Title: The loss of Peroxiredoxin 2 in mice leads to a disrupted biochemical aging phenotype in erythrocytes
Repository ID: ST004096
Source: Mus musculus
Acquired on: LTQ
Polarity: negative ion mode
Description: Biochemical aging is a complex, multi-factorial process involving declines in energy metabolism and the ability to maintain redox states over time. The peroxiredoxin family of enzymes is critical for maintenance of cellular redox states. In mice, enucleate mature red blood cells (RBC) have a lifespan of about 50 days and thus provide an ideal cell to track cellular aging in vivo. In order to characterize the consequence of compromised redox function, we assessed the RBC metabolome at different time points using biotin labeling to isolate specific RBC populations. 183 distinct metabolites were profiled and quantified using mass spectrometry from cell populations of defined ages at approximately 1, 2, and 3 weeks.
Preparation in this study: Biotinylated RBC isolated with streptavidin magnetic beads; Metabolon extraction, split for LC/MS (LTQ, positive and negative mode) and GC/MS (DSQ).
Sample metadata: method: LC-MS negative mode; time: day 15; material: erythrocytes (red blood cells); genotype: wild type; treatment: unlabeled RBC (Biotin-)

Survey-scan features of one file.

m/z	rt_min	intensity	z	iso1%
313.1	3.86	6.2e3	-	-
314.2	3.86	2.3e3	-	-
471.7	3.86	1.5e3	-	-
467.7	3.86	1.3e3	-	-
341.1	3.87	3.5e3	-	-
406.4	3.87	1.6e3	-	-
328.6	3.88	3.4e3	-	-
309.1	3.88	2.6e3	-	-
442.6	3.88	1.9e3	-	-
542.4	3.88	1.6e3	1	45
342.2	3.88	1.6e3	-	-
462.4	3.88	1.4e3	-	-
451.4	3.88	1.3e3	-	-
194.6	3.88	4.3e3	-	-
156.3	3.88	2.6e3	-	-
396.4	3.89	1.9e3	-	-
425.0	3.89	1.6e3	-	-
667.1	3.89	1.4e3	-	-
522.9	3.89	1.4e3	-	-
338.6	3.90	1.9e3	-	-
382.2	3.90	1.6e3	-	-
330.5	3.91	3.2e3	-	-
486.4	3.91	1.5e3	-	-
399.9	3.91	1.4e3	-	-
577.8	3.91	1.4e3	-	-
448.6	3.91	1.3e3	-	-
372.8	3.91	4.0e3	-	-
354.5	3.91	1.7e3	-	-
375.1	3.91	1.4e3	-	-
286.9	3.92	1.8e3	-	-
239.1	3.93	2.5e3	-	-
326.5	3.93	2.3e3	-	-
739.7	3.93	2.2e3	-	-
371.8	3.93	1.9e3	-	-
431.1	3.93	1.8e3	-	-
456.0	3.93	1.6e3	-	-
437.4	3.93	1.5e3	-	-
423.7	3.93	1.4e3	-	-
260.2	3.93	1.4e3	-	-
428.1	3.94	1.8e3	-	-
